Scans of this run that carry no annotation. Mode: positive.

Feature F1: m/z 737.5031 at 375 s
mz,intensity
737.5014,779
735.5460,103
655.3549,107
545.0129,95
509.3344,98
439.1927,139
438.1988,442
437.2752,100
437.1933,999
326.1728,97
316.1800,91
183.9875,97
127.0140,89
86.0995,110

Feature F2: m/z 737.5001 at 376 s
mz,intensity
737.4973,386
537.3774,97
530.0341,97
485.3167,97
470.0325,115
439.1979,374
438.1988,560
437.1915,999
416.0391,109
382.9525,97
284.1339,122
175.1362,129
154.9968,104
151.0028,166

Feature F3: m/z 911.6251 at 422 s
mz,intensity
911.6219,999
786.9512,133
710.2269,140
696.3698,133
673.3633,131
660.0436,147
585.1150,157
419.1134,133
353.2880,147
334.8563,147
246.0373,145
233.1731,129
166.9803,143
117.0896,136

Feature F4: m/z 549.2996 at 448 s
mz,intensity
549.3069,109
382.1784,95
381.2388,109
381.1798,161
380.1774,198
380.0363,97
379.1718,999
302.1466,105
234.1153,92
233.1133,165
216.9231,91
194.0965,103
104.9937,226
54.9936,95

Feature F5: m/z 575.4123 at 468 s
mz,intensity
575.4138,999
448.7426,82
447.9428,104
434.9328,98
344.0016,108
337.0392,100
305.1360,93
302.9073,98
296.9343,104
275.1353,124
197.1605,115
194.0522,84
177.0459,100
134.9993,84

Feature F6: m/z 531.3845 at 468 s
mz,intensity
531.3821,999
529.3931,109
526.4780,129
409.0175,121
379.2654,113
368.9992,109
355.2078,146
284.0834,111
204.0614,198
176.0659,109
165.0033,144
162.0545,150
109.1034,125
89.0042,133

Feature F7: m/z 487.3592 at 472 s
mz,intensity
487.3582,999
451.2726,74
437.1742,80
382.6564,74
300.0768,74
249.0683,92
233.0852,111
206.9509,81
199.1276,88
195.1031,74
193.0869,69
192.9764,86
176.0579,74
87.9756,89

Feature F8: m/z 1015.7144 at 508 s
mz,intensity
688.4337,63
687.4374,115
687.0991,78
686.4413,549
685.4354,999
580.2172,75
404.8075,75
382.0663,73
353.2682,105
351.2443,64
290.9839,81
269.2389,75
210.0456,67
135.0041,80

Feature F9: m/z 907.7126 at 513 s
mz,intensity
664.4592,108
578.5751,130
577.5225,164
519.2560,130
466.3557,310
465.3549,999
463.0248,108
389.3155,144
384.1981,111
287.2114,116
247.1680,219
243.8442,149
243.2951,137
242.2849,197

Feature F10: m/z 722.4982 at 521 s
mz,intensity
686.4343,135
685.4305,999
607.3850,108
579.5219,102
577.5129,100
551.3239,183
453.9362,130
393.8661,108
344.9269,104
257.9329,110
177.1725,102
164.0035,120
138.1421,112
115.0393,137

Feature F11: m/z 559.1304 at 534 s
mz,intensity
559.1297,999
475.9504,50
425.3469,48
374.0858,50
355.0839,53
323.9571,57
298.9792,49
298.0209,53
226.0685,50
223.0615,47
182.1688,59
176.0711,68
163.1469,58
117.0890,46

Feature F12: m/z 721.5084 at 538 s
mz,intensity
719.4979,155
686.4426,130
685.4367,999
681.9343,120
663.4633,116
579.5388,153
578.5250,236
577.5207,147
495.2637,155
458.0341,116
385.0289,114
378.8440,149
265.2611,149
95.0875,124

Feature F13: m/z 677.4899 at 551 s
mz,intensity
664.4509,265
663.5198,245
663.4520,999
608.3829,271
607.4403,151
607.3887,814
577.5121,176
552.3375,165
551.3289,314
381.3159,142
303.2082,127
233.1701,222
168.0662,156
108.0861,136

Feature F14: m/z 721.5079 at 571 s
mz,intensity
685.4323,999
663.4439,283
579.5445,259
578.5189,295
577.5189,243
552.3199,147
551.3397,162
255.7158,171
239.2375,145
199.1358,131
189.0802,145
184.8806,143
117.0924,131
115.0799,159

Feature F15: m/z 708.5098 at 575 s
mz,intensity
708.5103,177
666.4545,143
664.4556,446
663.4504,951
609.4048,181
608.3928,599
607.3900,999
552.3332,366
551.3301,893
497.2780,169
496.2720,141
495.2647,583
218.0754,155
111.1101,145

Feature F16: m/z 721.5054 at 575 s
mz,intensity
685.4300,999
664.4523,146
607.3985,136
580.5379,102
578.5248,112
577.5107,169
551.3271,170
476.1897,106
433.0281,112
203.1283,106
165.1617,117
155.0809,117
123.1158,99
99.0830,97

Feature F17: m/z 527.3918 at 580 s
mz,intensity
527.3937,999
525.4008,91
525.2895,77
502.2345,76
437.3077,75
382.3225,86
346.7837,104
329.2530,101
307.2198,97
184.8887,82
177.0486,75
176.0687,86
147.1228,89
117.9102,77

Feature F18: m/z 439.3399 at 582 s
mz,intensity
439.3426,999
405.3114,90
381.2583,122
377.1935,106
360.3293,145
347.7878,104
321.2263,122
294.8214,140
273.0785,104
268.1081,108
251.1309,115
205.0139,122
176.0714,145
162.0495,122

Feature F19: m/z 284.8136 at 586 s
mz,intensity
283.1624,333
242.2819,333
240.2717,462
229.1051,416
226.2435,356
186.0528,954
185.1131,500
175.0590,999
174.0527,401
160.0411,394
146.0558,318
132.0451,363
107.0531,394
97.0669,409

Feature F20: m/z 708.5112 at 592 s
mz,intensity
665.4619,68
664.4551,226
663.4534,999
609.4061,86
608.3922,435
607.3915,945
553.3345,92
552.3339,275
551.3277,646
496.2683,234
495.2635,388
439.2073,82
392.9246,61
371.1599,63

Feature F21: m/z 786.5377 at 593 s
mz,intensity
786.5382,292
664.4438,209
429.2840,215
302.2054,209
273.1834,197
258.1666,206
215.1524,409
207.1112,248
186.1254,411
158.0183,215
124.1069,206
124.0849,999
124.0471,194
117.0922,218

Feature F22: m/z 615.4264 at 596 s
mz,intensity
582.3961,521
551.0190,362
415.2518,374
402.9007,453
342.7834,460
311.9304,380
311.0077,380
291.1254,368
215.1666,392
177.1186,398
159.1345,429
157.1225,999
117.0868,386
115.0735,423

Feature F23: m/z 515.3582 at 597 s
mz,intensity
515.3548,999
512.3038,206
471.3006,162
343.8361,133
321.3297,130
310.8859,232
295.2107,162
285.1704,170
256.2540,136
184.8864,235
162.0648,149
157.0852,175
124.0849,141
80.9490,136

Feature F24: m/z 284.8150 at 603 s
mz,intensity
202.1266,164
200.0659,231
189.0845,208
188.0728,497
187.0621,287
186.0553,999
175.0631,275
173.0562,148
162.0546,143
150.9230,150
146.0600,324
134.0632,141
132.0797,141
117.0698,136

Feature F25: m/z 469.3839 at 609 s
mz,intensity
469.3820,999
467.4098,79
467.2112,79
426.2526,79
395.0067,88
356.2679,94
270.2531,83
252.2306,102
242.2846,93
214.1441,90
197.0734,83
182.9012,77
162.0489,82
125.1318,91

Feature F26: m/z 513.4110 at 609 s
mz,intensity
513.4109,999
510.8362,99
510.3017,107
476.8432,89
410.8718,112
403.2993,101
400.2869,112
284.8102,93
243.9770,115
201.1717,94
184.8852,125
176.0698,122
148.1198,94
85.1017,91

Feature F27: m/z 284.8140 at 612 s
mz,intensity
201.0767,111
200.0761,148
186.0557,999
184.0735,103
176.0655,233
175.0629,523
174.0722,109
158.0582,99
147.0688,147
146.0633,147
118.0634,90
116.0589,91
101.0936,96
82.9445,99

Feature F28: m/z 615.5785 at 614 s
mz,intensity
615.5814,999
582.3536,115
516.3878,158
364.9699,111
349.6880,140
344.7909,106
313.1995,124
309.1423,140
284.8120,160
242.8486,124
146.9129,149
135.0015,113
106.9566,151
90.9785,145

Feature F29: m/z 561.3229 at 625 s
mz,intensity
561.3247,999
559.6164,113
559.5178,338
559.3811,302
544.4604,123
541.4356,111
441.2951,147
376.3523,113
363.1720,389
354.8073,129
260.1765,119
222.9817,113
158.9655,117
90.9786,133

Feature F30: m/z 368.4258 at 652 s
mz,intensity
368.4276,999
349.3210,80
326.3418,124
325.3335,84
324.3196,101
235.1999,112
208.8949,93
191.1394,133
184.8974,97
184.1683,114
183.1850,82
177.0516,99
82.0636,110

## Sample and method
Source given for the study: Homo sapiens
MS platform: maXis
Preparation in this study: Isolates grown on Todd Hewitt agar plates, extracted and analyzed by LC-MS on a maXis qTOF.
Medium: Todd Hewitt agar
Material: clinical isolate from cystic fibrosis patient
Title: CF Strains Todd Hewitt Agar
MassIVE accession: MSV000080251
